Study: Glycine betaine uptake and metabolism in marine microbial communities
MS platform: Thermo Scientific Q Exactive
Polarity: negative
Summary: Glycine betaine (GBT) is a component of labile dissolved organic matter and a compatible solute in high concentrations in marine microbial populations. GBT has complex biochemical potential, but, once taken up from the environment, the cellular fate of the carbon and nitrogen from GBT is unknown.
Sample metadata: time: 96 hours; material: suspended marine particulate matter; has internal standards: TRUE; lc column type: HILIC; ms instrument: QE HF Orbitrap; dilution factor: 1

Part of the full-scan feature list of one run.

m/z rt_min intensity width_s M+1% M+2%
160.0622 20.49 1.3e5 10 - -
198.9556 20.49 1.2e5 17 - -
112.9846 20.50 1.4e5 16 - -
108.0192 20.52 5.4e5 7 - -
69.0082 20.52 3.2e5 9 - -
165.0775 20.52 2.1e5 8 - -
123.0189 20.52 2.0e5 16 - -
185.0826 20.52 1.5e5 17 - -
137.0459 20.52 1.4e5 7 - -
108.0385 20.52 1.4e5 17 - -
178.0616 20.54 1.9e5 13 - -
214.9333 20.55 1.1e5 10 - -
60.9568 20.57 3.0e5 9 - -
84.0192 20.57 2.2e5 8 - -
188.9538 20.58 2.0e5 80 - -
72.9919 20.58 1.6e5 9 - -
129.0296 20.58 1.2e5 15 - -
151.0617 20.58 1.2e5 26 - -
61.0051 20.60 3.1e5 28 - -
265.9103 20.60 1.9e5 22 - -
248.9225 20.60 1.4e5 4 - -
222.9147 20.60 1.3e5 10 - -
60.9672 20.62 6.6e5 11 - -
304.9206 20.63 1.3e5 11 - -
61.0166 20.66 6.0e5 8 - -
61.0270 20.66 3.2e5 26 - -
185.0826 20.66 1.7e5 10 - -
98.0348 20.66 1.1e5 7 - -
61.0172 20.68 3.9e5 15 - -
245.9139 20.68 1.5e5 8 - -
112.0393 20.68 1.4e5 5 - -
107.0240 20.71 6.7e5 8 - -
107.0433 20.71 6.2e5 8 - -
110.0349 20.71 6.0e5 7 - -
125.0346 20.71 5.4e5 7 - -
161.0461 20.71 3.4e5 11 - -
187.0619 20.71 2.7e5 9 - -
190.0729 20.71 2.6e5 5 - -
110.0430 20.71 2.2e5 22 - -
100.0393 20.71 2.1e5 10 - -
120.0192 20.71 1.9e5 5 - -
137.0459 20.71 1.9e5 9 - -
184.0622 20.71 1.8e5 12 - -
165.0774 20.71 1.6e5 14 - -
129.0911 20.71 1.5e5 15 - -
164.0823 20.71 1.5e5 9 - -
198.0780 20.73 2.6e5 14 - -
193.0726 20.73 1.5e5 12 - -
110.0236 20.73 1.0e5 10 - -
114.9352 20.74 1.1e5 16 - -
201.0777 20.77 1.6e5 18 - -
89.0133 20.77 1.2e5 15 - -
256.9467 20.77 1.1e5 8 - -
134.9810 20.77 8.3e4 8 - -
123.0189 20.79 2.0e5 17 - -
272.9245 20.82 1.6e5 24 - -
63.9995 20.84 1.5e5 16 - -
120.0192 20.84 1.4e5 16 - -
135.9442 20.84 1.1e5 13 - -
265.9105 20.85 2.0e5 14 - -
119.0604 20.87 1.3e5 9 - -
214.0803 20.87 1.2e5 27 - -
75.9934 20.88 3.9e5 210 - -
337.9066 20.88 2.1e5 39 - -
184.0622 20.88 1.5e5 7 - -
133.0591 20.88 1.5e5 54 - -
204.0886 20.88 1.1e5 5 - -
108.0385 20.88 1.0e5 11 - -
95.0239 20.90 6.1e5 8 - -
67.0290 20.90 2.7e5 10 - -
76.0028 20.90 2.3e5 13 - -
127.0502 20.90 1.6e5 20 - -
114.9351 20.90 1.3e5 6 - -
225.0890 20.90 1.3e5 7 - -
94.0286 20.91 1.8e5 14 - -
89.0133 20.91 1.3e5 5 - -
84.0191 20.93 1.7e5 15 - -
117.0183 20.93 1.2e5 18 - -
185.0826 20.93 1.2e5 6 - -
76.9868 20.95 2.8e5 10 - -
174.0666 20.95 1.3e5 16 - -
217.0730 20.95 1.3e5 6 - -
146.0544 20.95 1.2e5 6 - -
134.9809 20.95 1.1e5 5 - -
60.9567 20.96 3.1e5 26 - -
60.8696 20.98 8.1e5 5 - -
61.1145 20.98 7.9e5 5 - -
203.9285 20.98 1.3e5 11 - -
98.9657 20.99 1.6e5 22 - -
134.0715 21.01 1.8e5 9 - -
61.0270 21.02 3.1e5 33 - -
60.9570 21.09 2.3e5 10 - -
222.9147 21.09 1.5e5 32 - -
129.0911 21.09 1.4e5 27 - -
123.9010 21.09 8.6e4 7 - -
61.0039 21.10 4.7e5 11 - -
146.0715 21.17 1.8e5 25 - -
89.0232 21.17 1.5e5 25 - -
265.9104 21.17 1.5e5 9 - -
160.0621 21.17 1.3e5 11 - -
154.0613 21.17 1.2e5 11 - -
92.0494 21.18 2.3e5 31 - -
88.0392 21.18 1.4e5 7 - -
210.0783 21.18 1.1e5 4 - -
135.9441 21.18 1.0e5 11 - -
61.9982 21.20 2.4e5 24 - -
179.0567 21.20 1.3e5 7 - -
61.0167 21.21 8.1e5 9 - -
107.0433 21.23 5.2e5 8 - -
147.0667 21.23 5.1e5 9 - -
133.0397 21.23 3.2e5 19 - -
172.0622 21.23 2.7e5 14 - -
191.0570 21.23 2.0e5 14 - -
94.0035 21.23 1.8e5 10 - -
61.0102 21.23 1.6e5 8 - -
89.0133 21.23 1.5e5 12 - -
165.0774 21.23 1.5e5 9 - -
162.0777 21.23 1.2e5 10 - -
198.9555 21.23 9.6e4 9 - -
138.0662 21.24 3.9e5 6 - -
190.0730 21.24 2.6e5 11 - -
127.0502 21.24 1.8e5 4 - -
178.0615 21.24 1.5e5 9 - -
184.0622 21.24 1.5e5 20 - -
118.0400 21.26 6.2e5 15 - -
94.9919 21.26 3.5e5 54 - -
256.9112 21.26 2.2e5 19 - -
225.0894 21.26 1.4e5 9 - -
204.0889 21.26 1.2e5 7 - -
177.0412 21.26 1.0e5 9 - -
304.9206 21.28 1.5e5 14 - -
268.9188 21.29 1.8e5 16 - -
228.0054 21.31 2.1e5 12 - -
134.0714 21.31 1.4e5 9 - -
108.0556 21.34 1.8e5 32 - -
174.0667 21.34 1.8e5 21 - -
158.0464 21.34 1.2e5 16 - -
134.9810 21.34 9.6e4 6 - -
214.0800 21.36 1.3e5 21 - -
111.0553 21.37 3.7e5 15 - -
129.0912 21.37 1.4e5 14 - -
173.0825 21.39 2.3e5 24 - -
246.9300 21.40 2.9e5 27 - -
63.9995 21.40 1.8e5 10 - -
289.8971 21.40 1.3e5 10 - -
292.9059 21.42 2.1e5 9 - -
239.9233 21.42 2.1e5 14 - -
112.9845 21.42 1.5e5 47 - -
140.9647 21.43 4.0e5 79 - -
108.0385 21.43 1.4e5 12 - -
191.0934 21.43 1.1e5 13 - -
144.9745 21.47 2.1e5 9 - -
166.9567 21.47 2.0e5 8 - -
262.9074 21.47 1.0e5 4 - -
60.8697 21.48 8.0e5 5 - -
162.9594 21.48 3.6e5 7 - -
228.0094 21.48 1.7e5 21 - -
352.8946 21.48 1.7e5 13 - -
188.9389 21.48 1.1e5 9 - -
156.0559 21.48 1.1e5 12 - -
120.0557 21.50 8.4e5 14 - -
133.0510 21.50 4.7e5 29 - -
180.9574 21.50 4.3e5 61 - -
80.0106 21.50 4.3e5 11 - -
187.0620 21.50 3.0e5 17 - -
259.9198 21.50 2.3e5 9 - -
135.0554 21.50 1.9e5 24 - -
160.0620 21.50 1.6e5 7 - -
204.0888 21.50 1.4e5 8 - -
92.0324 21.50 1.3e5 8 - -
286.9229 21.50 1.3e5 5 - -
82.0399 21.51 5.3e5 10 - -
123.0553 21.51 4.7e5 26 - -
161.0826 21.51 1.9e5 11 - -
96.0556 21.51 1.6e5 25 - -
124.0506 21.53 7.0e5 5 - -
112.0393 21.53 4.3e5 5 - -
133.0398 21.53 3.5e5 7 - -
160.0509 21.53 3.4e5 9 - -
104.0243 21.53 3.3e5 6 - -
137.0459 21.53 3.3e5 7 - -
151.0617 21.53 2.1e5 11 - -
180.0772 21.53 1.6e5 6 - -
172.0509 21.53 1.2e5 5 - -
219.0886 21.53 1.1e5 6 - -
153.0662 21.53 1.0e5 6 - -
235.0839 21.53 1.0e5 6 - -
135.0666 21.53 9.4e4 5 - -
164.0458 21.54 8.4e5 5 - -
121.0397 21.54 8.1e5 5 - -
140.0456 21.54 6.2e5 6 - -
117.0197 21.54 6.0e5 7 - -
146.0351 21.54 5.5e5 5 - -
135.0302 21.54 5.2e5 5 - -
116.0243 21.54 5.0e5 7 - -
94.0287 21.54 5.0e5 5 - -
161.0461 21.54 4.6e5 7 - -
136.0142 21.54 4.4e5 5 - -
176.0459 21.54 4.3e5 5 - -
179.0568 21.54 4.3e5 5 - -
132.0193 21.54 4.2e5 8 - -
151.0504 21.54 4.1e5 5 - -
149.0348 21.54 3.9e5 5 - -
191.0570 21.54 3.8e5 5 - -
84.0192 21.54 3.7e5 5 - -
147.0303 21.54 3.5e5 6 - -
118.0036 21.54 3.0e5 5 - -
101.0345 21.54 2.9e5 6 - -
173.0462 21.54 2.8e5 10 - -
194.0567 21.54 2.8e5 4 - -
205.0728 21.54 2.5e5 5 - -
203.0571 21.54 2.5e5 5 - -
189.0412 21.54 2.2e5 5 - -
144.0194 21.54 2.2e5 6 - -
158.0352 21.54 2.0e5 6 - -
188.0573 21.54 1.7e5 12 - -
140.0344 21.54 1.5e5 4 - -
198.0516 21.54 1.5e5 4 - -
218.0682 21.54 1.3e5 5 - -
124.0393 21.54 1.3e5 4 - -
175.0255 21.54 1.3e5 4 - -
208.0725 21.54 1.3e5 4 - -
207.0884 21.54 1.1e5 4 - -
230.0684 21.54 1.0e5 6 - -
141.0296 21.56 6.9e5 5 - -
149.0460 21.56 5.9e5 7 - -
96.9589 21.56 5.2e5 5 - -
139.0504 21.56 5.1e5 5 - -
166.0615 21.56 4.8e5 6 - -
121.0033 21.56 4.6e5 4 - -
98.0348 21.56 4.5e5 6 - -
89.0133 21.56 4.5e5 8 - -
127.0503 21.56 4.4e5 9 - -
155.0454 21.56 4.4e5 4 - -
129.0296 21.56 4.2e5 5 - -
178.0615 21.56 3.8e5 5 - -
177.0412 21.56 3.8e5 5 - -
154.0249 21.56 3.2e5 4 - -
165.0410 21.56 3.2e5 8 - -
154.0613 21.56 2.9e5 5 - -
193.0726 21.56 2.7e5 8 - -
137.9395 21.56 2.6e5 4 - -
170.0564 21.56 2.5e5 4 - -
142.0136 21.56 2.4e5 4 - -
167.0566 21.56 2.3e5 4 - -
195.0519 21.56 2.3e5 4 - -
123.0301 21.56 2.3e5 5 - -
221.0679 21.56 1.9e5 4 - -
69.0163 21.56 1.9e5 4 - -
210.0519 21.56 1.7e5 4 - -
140.0092 21.56 1.4e5 4 - -
183.0519 21.56 1.4e5 4 - -
160.0145 21.56 1.3e5 4 - -
248.0791 21.56 1.0e5 4 - -
223.0836 21.56 1.0e5 4 - -
234.0632 21.56 9.5e4 4 - -
211.0833 21.56 8.5e4 4 - -
200.0672 21.56 8.3e4 4 - -
